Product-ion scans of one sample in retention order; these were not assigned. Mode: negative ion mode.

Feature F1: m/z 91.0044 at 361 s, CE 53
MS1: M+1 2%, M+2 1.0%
53.5398 79
54.4061 79
56.7394 79
70.9722 100

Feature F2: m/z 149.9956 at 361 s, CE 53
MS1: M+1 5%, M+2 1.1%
56.0480 30
67.9771 34
88.1050 32
91.9885 95
91.9948 59
129.8393 35
149.9954 100

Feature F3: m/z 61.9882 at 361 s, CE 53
61.9883 100

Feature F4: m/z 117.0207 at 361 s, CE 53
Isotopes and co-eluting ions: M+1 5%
68.0509 5
73.0297 100
91.9931 23
117.0207 19

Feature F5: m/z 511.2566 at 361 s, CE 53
79.9577 100
80.9656 12
91.9880 7
91.9940 6
93.9741 3
95.0401 3
106.9821 12
124.0088 7
183.0961 3
203.7696 3
511.2570 65

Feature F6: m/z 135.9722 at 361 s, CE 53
65.9199 34
80.9657 38
91.9927 62
99.0845 39
135.9727 100

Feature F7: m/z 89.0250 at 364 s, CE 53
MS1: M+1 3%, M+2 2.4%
71.0139 4
82.8741 1
87.0090 1
89.0251 100

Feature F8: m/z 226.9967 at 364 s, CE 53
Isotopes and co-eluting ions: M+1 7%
61.1909 27
71.0140 55
73.1556 26
77.8550 30
91.9923 67
104.7850 37
106.2184 31
112.9897 100
134.7181 34
202.5527 44

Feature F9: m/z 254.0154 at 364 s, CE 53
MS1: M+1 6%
61.9884 100
79.9575 3
80.9658 3

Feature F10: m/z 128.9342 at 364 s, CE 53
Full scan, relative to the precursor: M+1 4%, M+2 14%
53.9332 32
65.0169 28
84.9438 100
91.9901 52

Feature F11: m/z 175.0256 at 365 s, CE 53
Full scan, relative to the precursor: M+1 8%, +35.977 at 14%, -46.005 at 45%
54.3672 27
62.6371 31
75.3758 30
87.0096 100
91.9923 48
96.5499 31
97.2198 33
112.2956 33
146.1852 33
147.5851 31

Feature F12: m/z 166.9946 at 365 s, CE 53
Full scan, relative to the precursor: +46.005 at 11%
51.2318 25
68.9959 100
91.9916 45
101.5767 28
111.4984 30

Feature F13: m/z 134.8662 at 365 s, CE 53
58.9496 11
65.0146 13
89.0251 25
91.9900 18
92.0262 20
134.8667 100

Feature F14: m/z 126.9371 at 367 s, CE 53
63.1098 9
65.3403 10
66.4361 11
70.6153 12
71.5549 10
82.9465 100
83.4425 11
97.9550 13

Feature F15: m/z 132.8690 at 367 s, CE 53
64.9160 7
68.9957 86
71.0141 8
91.9933 14
92.9864 8
112.9871 25
115.0050 9
132.8692 100

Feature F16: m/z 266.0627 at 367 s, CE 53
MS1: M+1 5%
58.1936 6
61.9884 100
70.1699 6
78.3292 6
78.4225 6
91.9912 17
116.5761 6
238.3092 6

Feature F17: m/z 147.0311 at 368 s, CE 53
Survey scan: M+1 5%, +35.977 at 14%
71.5678 40
91.9912 98
93.0968 41
129.0208 100
130.5227 37

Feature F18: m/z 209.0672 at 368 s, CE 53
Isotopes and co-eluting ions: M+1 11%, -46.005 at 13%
53.9645 53
60.0516 50
91.9901 100
203.2414 64

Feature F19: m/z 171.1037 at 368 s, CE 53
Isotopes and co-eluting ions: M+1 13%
55.2531 51
64.3365 53
91.9908 61
94.6502 54
166.3961 55
171.1039 100

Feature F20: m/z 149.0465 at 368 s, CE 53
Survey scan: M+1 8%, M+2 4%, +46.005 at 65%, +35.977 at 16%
91.9909 100
97.9522 74
106.2101 69
107.2940 76
112.4982 76
131.6645 70

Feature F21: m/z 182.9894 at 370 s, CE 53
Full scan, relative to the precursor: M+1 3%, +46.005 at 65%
68.9959 100
112.9871 24

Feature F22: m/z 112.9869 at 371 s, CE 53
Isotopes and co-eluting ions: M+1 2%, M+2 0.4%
68.9959 100
112.9871 5

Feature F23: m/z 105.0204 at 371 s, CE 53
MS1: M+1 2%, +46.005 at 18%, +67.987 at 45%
59.0138 18
72.9934 35
75.0091 24
91.9897 14
105.0207 100

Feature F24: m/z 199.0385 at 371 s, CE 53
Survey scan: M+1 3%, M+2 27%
73.5666 25
91.9922 100
94.6383 28
99.7485 26
117.7127 26
120.4562 28
120.4864 29
135.0064 29
196.9308 28

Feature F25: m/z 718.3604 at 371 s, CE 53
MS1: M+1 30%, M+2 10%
79.9578 100
80.8692 2
80.9658 13
91.9916 5
106.9822 11
126.0790 3
343.7226 3
363.1718 3
514.2842 66

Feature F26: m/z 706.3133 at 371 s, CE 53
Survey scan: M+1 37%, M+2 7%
53.9208 4
79.9577 100
80.9656 13
91.9890 23
106.9823 8
171.9343 5
514.2843 79

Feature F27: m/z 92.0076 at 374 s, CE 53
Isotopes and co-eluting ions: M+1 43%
73.8760 100
84.2316 88
88.5259 100

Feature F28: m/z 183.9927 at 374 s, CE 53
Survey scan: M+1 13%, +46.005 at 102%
68.9958 100
69.9993 48
72.8960 6
73.8799 7
91.9880 13
91.9939 17
109.8841 6
112.9871 12
113.9904 23

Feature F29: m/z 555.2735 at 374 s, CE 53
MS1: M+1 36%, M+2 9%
78.9176 12
78.9594 100
91.9915 52
136.9079 14
305.0659 16
311.7912 16
555.2761 51

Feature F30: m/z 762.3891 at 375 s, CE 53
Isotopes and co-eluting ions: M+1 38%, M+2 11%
69.9814 3
77.9405 3
79.9577 100
80.9656 18
91.9882 4
91.9932 7
106.9820 12
119.9190 3
124.0092 5
131.0347 4
142.8414 4
514.2849 67
570.3321 4

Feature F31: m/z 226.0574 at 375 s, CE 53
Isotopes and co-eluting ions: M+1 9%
50.0887 9
61.9883 100
67.3585 8
89.4469 9
91.9894 12
116.3462 9
151.6499 10
158.7361 8
209.7904 9

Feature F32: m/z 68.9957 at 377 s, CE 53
64.7167 100

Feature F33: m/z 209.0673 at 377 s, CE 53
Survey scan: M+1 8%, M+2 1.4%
80.0933 84
91.9932 93
151.8699 95
160.9428 100

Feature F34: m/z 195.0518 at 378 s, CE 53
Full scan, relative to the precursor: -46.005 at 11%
52.7560 44
87.3038 42
91.9898 100
160.7901 41

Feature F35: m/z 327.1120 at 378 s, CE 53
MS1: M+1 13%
55.9796 15
56.9272 16
73.0639 18
80.9655 100
91.9891 21
101.9455 20
227.2599 26
270.1971 21

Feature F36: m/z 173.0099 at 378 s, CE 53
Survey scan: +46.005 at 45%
51.5827 71
61.8027 68
70.5251 83
98.0127 80
105.4839 81
109.1655 74
139.3047 100

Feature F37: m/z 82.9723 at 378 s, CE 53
50.9177 77
55.9765 79
57.0830 100
58.9058 77
60.0009 91
62.9851 81
65.0264 84
65.8893 86
69.0854 83
75.0719 91
79.9946 94
80.0013 91

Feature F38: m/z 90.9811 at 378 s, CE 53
52.3582 87
58.0796 84
82.6675 100

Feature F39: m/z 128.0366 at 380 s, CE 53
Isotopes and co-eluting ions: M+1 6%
57.3443 19
65.5956 19
82.5124 23
109.6159 24
111.5114 24
128.0368 100

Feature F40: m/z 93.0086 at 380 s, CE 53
53.9555 27
65.0145 76
81.0647 34
93.0104 100

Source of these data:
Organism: Mus musculus
Acquired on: Thermo Q Exactive Orbitrap
Material: duodenum intestinal content
Time: 4 h after injection
Treatment: vehicle (saline)
This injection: treatment group: Vehicle; chromatography: HILIC; Merck SeQuant ZIC-HILIC (150 x 2.1 mm, 5 µm)
Data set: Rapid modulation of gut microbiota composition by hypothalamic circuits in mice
